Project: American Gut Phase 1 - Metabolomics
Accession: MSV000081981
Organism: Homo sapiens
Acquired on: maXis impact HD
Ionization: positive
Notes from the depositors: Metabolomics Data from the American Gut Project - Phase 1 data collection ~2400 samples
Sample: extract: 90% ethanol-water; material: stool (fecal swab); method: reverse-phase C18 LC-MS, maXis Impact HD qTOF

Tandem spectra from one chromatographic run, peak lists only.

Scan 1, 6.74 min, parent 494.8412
M/Z	rel_int
494.837	39
493.318	51
486.828	27
486.329	45
435.272	48
395.726	25
395.226	48
376.254	21
375.249	34
301.218	21
298.165	19
271.267	19
232.132	21
188.103	42
177.112	42
166.092	26
133.086	47
89.059	100

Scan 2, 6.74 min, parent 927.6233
M/Z	rel_int
927.620	100
925.478	35
924.666	5
924.500	9
923.685	7
923.508	8
866.463	6
865.453	7
864.495	3
863.484	3
805.429	6
803.454	3
745.421	4
685.391	4
626.368	3
133.088	6
131.083	3
115.075	4

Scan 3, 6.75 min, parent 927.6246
M/Z	rel_int
927.622	100
925.667	3
925.481	38
924.671	6
924.509	7
923.674	8
923.497	7
865.454	8
863.477	3
805.424	3
803.456	3
745.415	7
505.333	2
231.164	2
177.107	3
133.087	5
119.083	3
87.041	3

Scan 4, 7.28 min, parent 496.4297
M/Z	rel_int
493.312	3
481.398	5
480.395	26
479.395	100
435.370	4
415.240	3
391.340	6
285.285	7
283.174	30
221.139	7
207.217	4
177.112	18
135.115	3
133.085	25
99.114	4
90.064	3
89.060	26
85.099	6

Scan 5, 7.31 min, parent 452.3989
M/Z	rel_int
452.393	22
437.386	13
436.373	23
435.369	100
435.321	7
435.120	6
340.217	5
329.305	8
285.271	8
239.147	13
221.139	8
197.217	5
177.114	6
133.086	11
111.115	11
98.983	25
91.080	5
89.058	20

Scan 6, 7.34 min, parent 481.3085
M/Z	rel_int
481.306	100
479.398	12
479.330	10
435.380	10
407.740	7
284.266	31
283.263	84
283.201	11
283.177	9
263.238	7
240.241	7
199.234	8
199.128	7
198.224	7
177.114	14
118.077	7
89.058	58
80.053	9

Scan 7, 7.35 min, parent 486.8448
M/Z	rel_int
478.339	26
476.850	25
469.289	23
421.758	24
377.233	23
373.213	46
371.258	22
315.240	22
298.676	26
298.169	22
221.138	33
199.123	40
177.111	35
166.089	28
145.079	22
134.090	27
133.083	100
89.058	97

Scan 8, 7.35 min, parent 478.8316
M/Z	rel_int
463.368	13
377.213	14
284.262	22
283.263	100
268.704	18
265.162	12
239.243	22
232.125	14
195.122	17
177.111	20
177.090	21
177.052	12
166.092	15
165.087	18
133.084	36
99.115	14
98.983	30
89.058	32

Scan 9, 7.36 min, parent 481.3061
M/Z	rel_int
481.309	100
479.337	8
442.250	8
437.232	8
284.268	24
283.260	97
254.139	8
239.242	12
222.145	9
177.115	11
166.091	11
155.098	8
141.157	8
133.084	24
131.085	8
126.137	7
89.058	39
85.104	8

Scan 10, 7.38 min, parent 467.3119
M/Z	rel_int
467.310	100
456.318	5
447.394	4
351.201	8
283.265	16
276.163	4
267.140	5
254.143	4
232.126	6
210.116	7
205.979	5
177.111	13
144.079	9
133.085	17
124.081	4
117.089	4
89.059	16
85.098	5

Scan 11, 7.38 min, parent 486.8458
M/Z	rel_int
479.336	44
478.844	53
478.345	84
373.721	66
373.217	53
261.129	42
254.142	63
232.127	100
190.120	38
177.112	99
144.076	54
139.150	49
133.088	65
127.044	52
125.133	52
97.100	52
89.058	81
85.101	59

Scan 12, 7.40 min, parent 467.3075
M/Z	rel_int
467.313	100
351.706	8
351.202	12
283.259	11
276.176	8
267.207	7
232.130	6
221.138	9
200.067	6
199.122	9
177.108	11
176.854	6
155.100	7
133.088	21
131.069	6
111.114	9
89.055	14
85.099	7

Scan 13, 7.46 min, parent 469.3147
M/Z	rel_int
469.314	100
467.810	3
467.400	3
467.301	6
460.922	3
411.261	2
406.317	3
399.292	3
381.331	2
348.317	3
342.258	2
283.265	4
267.219	2
243.198	2
229.045	2
221.133	3
151.144	2
117.092	2

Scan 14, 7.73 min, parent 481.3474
M/Z	rel_int
481.350	100
479.335	3
479.212	2
463.403	4
461.353	6
438.127	2
419.329	4
418.286	3
362.165	2
361.320	3
297.281	3
274.030	2
195.013	3
153.091	2
145.079	2
116.074	3
93.069	3
87.043	3

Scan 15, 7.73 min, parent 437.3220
M/Z	rel_int
437.324	66
409.273	4
381.938	3
381.176	7
377.280	14
377.214	3
319.302	5
297.245	5
267.166	3
249.107	3
225.066	5
195.997	8
166.987	4
116.995	10
98.984	100
97.099	5

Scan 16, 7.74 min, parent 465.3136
M/Z	rel_int
465.318	100
438.239	12
427.355	11
425.046	8
405.304	20
402.957	8
371.793	12
323.282	9
282.869	8
233.153	8
224.045	8
201.163	10
191.907	9
135.111	10
133.086	8
119.082	9
99.118	9
83.079	10

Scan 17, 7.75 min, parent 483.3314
M/Z	rel_int
483.327	75
481.350	100
465.313	6
464.176	7
445.330	6
422.334	5
411.211	6
353.803	6
331.391	5
313.289	7
296.079	5
290.712	6
203.180	5
161.078	5
159.111	5
117.056	6
87.043	11
79.055	6

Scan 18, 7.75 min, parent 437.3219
M/Z	rel_int
437.326	63
435.307	4
419.382	7
378.264	4
288.204	7
279.241	4
251.001	5
241.068	6
235.244	3
229.198	4
228.992	5
198.048	7
195.112	4
116.998	9
105.071	5
98.983	100
95.084	3
81.069	5

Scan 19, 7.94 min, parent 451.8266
M/Z	rel_int
432.324	8
354.227	7
313.310	8
312.295	20
311.295	100
247.083	12
230.253	7
227.214	10
183.170	31
183.082	8
177.053	8
175.087	11
166.162	8
133.086	15
109.101	10
99.079	10
98.985	21
89.062	41

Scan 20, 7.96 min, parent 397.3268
M/Z	rel_int
397.331	100
395.353	6
395.326	7
381.340	6
381.306	5
379.292	6
335.296	6
317.326	6
255.209	5
137.099	7
135.112	5
125.129	10

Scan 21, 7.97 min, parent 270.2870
M/Z	rel_int
268.757	48
254.223	67
230.130	79
151.144	76
125.131	85
111.118	64
88.074	100

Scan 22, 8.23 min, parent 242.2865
M/Z	rel_int
242.283	100
199.219	2
86.103	3
85.099	15

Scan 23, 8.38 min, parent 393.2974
M/Z	rel_int
393.303	100
391.199	4
391.157	4
367.262	4
281.169	6
245.225	3
239.142	4
206.192	6
177.070	4
167.032	11
161.134	4
150.022	10
149.024	31
145.099	6
125.094	5
125.036	6
109.097	20
81.068	4

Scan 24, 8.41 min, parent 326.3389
M/Z	rel_int
326.343	66
324.313	7
324.262	7
286.305	11
285.297	21
284.296	100
283.296	9
267.152	8
261.897	10
235.098	6
199.147	6
161.096	6
130.036	7
122.103	8
110.103	9
98.110	7
96.872	6
95.082	9

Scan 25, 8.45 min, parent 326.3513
M/Z	rel_int
323.931	4
308.894	3
288.180	5
286.299	8
285.299	32
284.295	100
256.260	5
186.224	5
154.155	5
149.139	5
147.115	5
137.092	4
125.011	5
96.088	6
83.082	6

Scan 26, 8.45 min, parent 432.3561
M/Z	rel_int
430.390	5
430.319	7
348.263	5
325.291	10
281.102	7
278.174	5
268.076	6
267.178	8
229.002	17
212.988	5
211.992	5
196.988	5
167.071	11
157.120	6
151.074	5
116.996	9
98.983	100
85.952	6

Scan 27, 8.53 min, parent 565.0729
M/Z	rel_int
563.302	14
496.339	17
405.310	13
340.326	19
339.324	33
311.296	100
282.279	27
275.114	29
273.167	14
202.142	18
175.139	16
173.131	18
162.113	13
158.003	13
144.101	13
137.061	40
117.089	20
100.887	24

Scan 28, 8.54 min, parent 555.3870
M/Z	rel_int
555.386	100
553.408	10
536.465	5
449.190	4
308.732	5
234.163	5
225.082	5
185.113	5
157.101	8
153.111	4
147.086	4
133.074	4
119.086	4
117.091	6
115.076	5
99.081	10
87.041	7
86.060	6

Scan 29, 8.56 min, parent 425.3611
M/Z	rel_int
425.358	100
423.339	5
423.301	4
381.257	4
349.262	5
329.228	5
303.828	5
303.227	5
237.069	4
221.139	5
168.061	5
131.088	8
87.048	8
81.073	10

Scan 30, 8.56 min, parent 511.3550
M/Z	rel_int
511.361	100
508.546	7
448.169	6
422.334	7
339.291	6
328.305	7
315.220	5
311.299	7
290.194	5
283.175	11
282.277	8
237.217	8
181.123	6
176.962	5
175.133	27
161.134	5
117.091	22
97.064	5

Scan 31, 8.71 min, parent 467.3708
M/Z	rel_int
467.374	100
450.326	6
449.395	4
416.242	8
407.347	9
345.359	7
342.292	8
259.902	9
239.149	10
227.022	7
225.046	6
187.097	7
166.057	4
163.114	6
151.147	5
133.079	6
101.057	8
98.983	10

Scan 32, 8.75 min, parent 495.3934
M/Z	rel_int
465.370	2
458.337	3
457.343	8
436.358	6
435.362	13
268.173	8
267.172	21
184.193	2
116.994	8
98.983	100
87.043	3
83.085	6

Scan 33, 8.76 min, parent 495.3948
M/Z	rel_int
457.337	8
436.370	4
435.359	26
291.167	2
268.176	2
267.171	16
138.986	2
116.994	8
98.983	100

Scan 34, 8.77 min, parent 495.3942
M/Z	rel_int
457.343	5
436.365	5
435.359	22
268.177	4
267.173	13
116.994	12
98.983	100
81.069	2

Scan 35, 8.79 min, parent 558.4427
M/Z	rel_int
556.427	11
556.353	7
555.416	10
531.404	7
515.314	10
427.353	8
422.955	6
331.218	9
315.314	7
286.212	6
261.164	8
213.220	6
135.119	8
125.087	28
124.087	100
123.098	6
117.089	8
87.044	13

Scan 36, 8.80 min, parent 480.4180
M/Z	rel_int
464.452	5
438.354	6
436.364	12
436.311	4
435.364	11
423.360	5
412.319	5
286.292	6
268.177	7
267.173	5
231.164	4
204.156	4
177.107	5
116.998	9
100.986	7
99.046	5
98.983	100
87.044	4

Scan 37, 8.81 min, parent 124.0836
M/Z	rel_int
124.086	100
83.060	3
82.063	1

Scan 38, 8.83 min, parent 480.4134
M/Z	rel_int
461.368	6
437.369	10
436.362	19
435.362	7
435.318	5
433.368	4
403.211	5
365.163	4
268.177	16
267.171	27
199.109	6
181.082	5
175.116	4
116.995	14
100.987	16
98.984	100
87.044	9
86.109	6

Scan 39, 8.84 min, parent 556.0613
M/Z	rel_int
554.414	10
553.436	9
553.345	11
553.303	9
537.421	9
371.231	14
311.290	9
255.157	9
186.124	27
175.132	21
146.106	9
125.088	8
124.086	100
124.046	10
117.090	42
115.070	14
99.074	8
87.043	8

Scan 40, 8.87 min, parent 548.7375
M/Z	rel_int
546.570	10
546.495	13
545.896	28
488.321	12
479.330	15
467.290	13
432.360	12
398.988	11
350.214	11
233.175	33
175.133	78
146.098	11
135.100	10
123.121	13
118.091	16
117.090	100
114.089	30
87.042	15

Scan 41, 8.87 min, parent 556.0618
M/Z	rel_int
554.425	10
554.396	11
517.440	12
333.277	9
331.257	9
315.189	13
291.214	23
273.184	9
245.195	9
233.175	13
175.134	17
146.112	16
124.085	100
117.088	19
99.081	9
98.986	9
87.044	21
81.031	17

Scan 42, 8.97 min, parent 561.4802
M/Z	rel_int
559.874	3
559.474	10
559.378	18
405.361	4
399.370	3
391.358	3
327.340	17
311.318	7
310.311	86
309.324	11
299.306	21
283.286	4
282.279	100
281.291	7
261.266	3
125.088	3
124.086	40
109.099	3

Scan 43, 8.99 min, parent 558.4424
M/Z	rel_int
556.371	18
555.437	19
516.328	13
446.239	11
429.285	13
409.349	18
389.315	10
291.259	10
291.217	14
267.180	15
231.173	10
223.161	11
204.151	10
186.121	25
175.135	12
124.087	100
119.088	11
117.092	43

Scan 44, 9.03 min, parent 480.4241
M/Z	rel_int
436.364	7
313.272	4
285.255	5
282.285	3
271.059	5
268.179	16
267.170	21
267.119	4
226.214	10
201.159	3
199.090	4
169.096	4
116.995	9
100.987	5
98.983	100
87.043	6

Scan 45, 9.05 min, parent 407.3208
M/Z	rel_int
405.320	6
405.171	16
400.241	8
390.368	7
364.986	4
349.195	12
342.785	5
320.084	6
303.158	7
255.235	7
239.135	8
210.219	8
154.130	5
116.993	15
98.983	100
83.085	6

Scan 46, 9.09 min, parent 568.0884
M/Z	rel_int
566.572	31
565.567	64
328.341	4
327.339	16
311.313	19
310.310	78
309.327	13
300.317	6
299.306	18
283.283	22
282.279	100
281.294	16
233.174	3
204.151	2
175.132	5
118.096	2
117.091	10

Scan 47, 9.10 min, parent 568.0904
M/Z	rel_int
566.569	36
565.567	52
328.342	4
327.336	15
312.315	4
311.312	19
310.311	100
309.328	9
299.306	20
283.281	17
282.280	100
281.297	14
233.176	3
175.131	9
117.089	4

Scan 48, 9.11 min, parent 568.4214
M/Z	rel_int
566.571	32
565.567	96
328.351	7
327.337	21
312.321	4
311.314	22
310.311	100
309.327	17
300.306	4
299.306	24
283.282	24
282.279	98
281.293	17
251.187	3
233.173	6
175.134	5
146.112	3
117.091	11

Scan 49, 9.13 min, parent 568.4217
M/Z	rel_int
566.572	43
565.566	71
328.342	7
327.336	20
312.320	5
311.316	23
310.311	100
309.326	11
300.308	5
299.306	12
284.283	4
283.282	25
282.279	88
282.244	3
281.295	8
233.173	4
175.134	8
117.088	11

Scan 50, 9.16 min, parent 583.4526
M/Z	rel_int
583.453	100
581.892	7
581.560	7
581.452	10
581.305	7
558.021	14
380.247	4
332.207	4
283.276	5
282.275	5
280.280	5
215.144	5
194.196	4
186.125	4
151.082	4
117.090	13
87.042	10
83.085	4

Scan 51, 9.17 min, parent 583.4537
M/Z	rel_int
583.453	100
558.020	6
527.489	4
523.438	3
475.991	4
401.414	4
380.250	5
373.032	3
283.266	4
232.213	4
215.143	4
186.128	6
157.119	3
145.084	4
131.086	4
115.076	3
95.085	3
80.055	4

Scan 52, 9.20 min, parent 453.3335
M/Z	rel_int
453.331	100
451.389	3
450.411	3
450.319	5
435.362	8
379.396	5
376.809	2
358.319	3
328.304	3
285.224	3
267.174	21
188.034	6
187.036	76
121.098	4
116.993	4
107.065	5
100.985	3
98.984	20

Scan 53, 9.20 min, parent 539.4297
M/Z	rel_int
539.425	100
537.524	50
537.438	9
537.336	8
537.285	15
522.485	9
400.867	7
355.065	12
299.306	17
283.284	21
283.181	7
282.278	60
261.130	7
256.270	7
225.048	7
181.194	8
175.134	7
87.044	21

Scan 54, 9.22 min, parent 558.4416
M/Z	rel_int
556.404	10
556.374	5
548.314	5
515.328	11
332.002	5
327.207	5
311.288	5
251.196	6
238.258	6
219.208	5
208.997	5
165.100	6
140.977	6
125.091	10
124.087	100
123.087	5
98.987	6
87.046	15

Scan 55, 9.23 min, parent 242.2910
M/Z	rel_int
199.217	26
174.069	23
141.167	23
85.102	100

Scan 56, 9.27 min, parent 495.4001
M/Z	rel_int
493.234	5
437.363	3
435.358	18
435.056	2
268.176	4
267.171	16
116.994	8
98.983	100
87.043	4

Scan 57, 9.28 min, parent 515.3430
M/Z	rel_int
513.500	19
513.373	42
512.523	20
512.439	21
469.314	16
457.481	17
391.969	29
373.006	25
363.227	19
277.095	34
270.238	20
267.174	29
242.127	19
212.101	19
176.960	40
168.135	24
151.097	44
98.984	100

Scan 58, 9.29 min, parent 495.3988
M/Z	rel_int
493.230	2
457.348	6
436.365	3
435.359	23
268.170	3
267.168	13
116.994	11
100.987	5
98.983	100

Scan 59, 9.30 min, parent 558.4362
M/Z	rel_int
556.538	5
556.389	10
556.307	5
555.460	5
535.499	4
515.311	8
457.277	4
445.389	4
335.293	6
282.280	7
270.270	4
267.165	7
253.262	5
203.130	9
184.169	4
125.089	10
124.086	100
115.075	4

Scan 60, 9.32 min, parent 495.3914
M/Z	rel_int
493.483	3
457.342	10
454.316	2
436.365	12
435.361	26
349.123	2
268.173	3
267.171	22
266.276	2
177.114	3
139.151	2
133.085	3
121.111	2
116.995	8
98.984	100
95.086	2

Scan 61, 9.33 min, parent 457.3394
M/Z	rel_int
457.339	100
455.831	5
401.380	5
337.284	4
290.148	6
205.112	6
187.107	11
181.188	5
171.156	6
120.962	6
80.922	8

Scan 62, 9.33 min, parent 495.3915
M/Z	rel_int
457.346	5
436.366	5
435.361	22
268.181	3
267.173	12
116.997	3
98.983	100

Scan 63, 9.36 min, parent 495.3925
M/Z	rel_int
457.344	7
437.197	2
436.364	5
435.361	34
267.174	21
116.993	9
98.983	100
98.948	2
87.042	3
83.083	2

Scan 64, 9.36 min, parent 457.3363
M/Z	rel_int
457.341	100
455.339	6
439.269	7
399.313	7
354.204	5
331.983	7
290.122	5
286.240	6
284.211	6
258.235	6
232.210	6
221.082	5
177.097	8
171.014	8
120.970	10
107.088	7
100.984	6
98.974	5

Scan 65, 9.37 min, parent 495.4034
M/Z	rel_int
457.341	9
436.366	4
435.364	15
268.174	2
267.170	15
116.992	10
98.983	100

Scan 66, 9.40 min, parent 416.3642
M/Z	rel_int
416.364	100
414.385	5
414.316	5
318.073	4
304.231	3
206.125	3
191.106	9
179.105	5
177.093	10
173.126	3
173.098	5
161.104	4
161.053	3
152.090	6
151.075	47
150.070	6
119.086	3
117.066	3

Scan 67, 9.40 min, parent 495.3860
M/Z	rel_int
457.348	5
449.324	2
437.368	3
436.356	6
435.364	18
268.172	3
267.173	17
116.995	4
98.983	100

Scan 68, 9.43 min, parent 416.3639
M/Z	rel_int
416.364	100
413.376	6
399.147	4
374.325	6
255.236	6
212.091	4
191.110	21
173.096	5
165.083	4
153.081	5
152.077	9
151.075	55
149.089	6
149.057	4
135.081	4
122.074	5
120.089	9
112.076	5

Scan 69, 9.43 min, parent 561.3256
M/Z	rel_int
561.324	57
559.516	5
559.385	42
559.323	6
558.886	4
515.321	6
412.272	4
403.360	5
310.313	16
305.092	4
282.276	21
281.293	4
277.212	5
130.062	4
125.087	6
124.086	100
124.033	4
98.982	9

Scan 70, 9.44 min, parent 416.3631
M/Z	rel_int
416.363	100
414.386	13
398.253	7
385.306	11
373.306	7
205.126	15
191.110	12
177.092	9
165.091	7
161.061	8
152.080	12
151.075	65
151.037	6
138.054	6
127.050	8
123.119	6
86.104	6
83.040	8

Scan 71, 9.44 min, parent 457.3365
M/Z	rel_int
457.339	100
455.344	7
423.211	3
419.404	5
391.317	4
388.245	5
254.141	5
219.142	6
188.150	4
187.042	10
185.155	8
98.982	4

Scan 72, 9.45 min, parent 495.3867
M/Z	rel_int
457.338	3
436.364	7
435.360	20
268.170	6
267.170	16
116.995	6
98.983	100
87.042	2

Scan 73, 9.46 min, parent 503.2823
M/Z	rel_int
503.285	100
501.364	7
501.294	10
458.264	9
457.280	17
443.343	6
436.969	5
425.297	8
381.353	5
331.266	5
299.143	5
234.088	6
218.130	5
210.191	7
198.087	7
133.077	4
125.098	9
107.088	8

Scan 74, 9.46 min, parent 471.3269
M/Z	rel_int
471.329	100
469.317	5
468.000	6
429.442	7
428.349	5
423.354	7
408.233	5
381.313	5
363.186	8
341.279	5
311.292	10
307.103	7
267.147	8
253.179	9
217.111	11
169.193	6
117.087	8
98.982	6
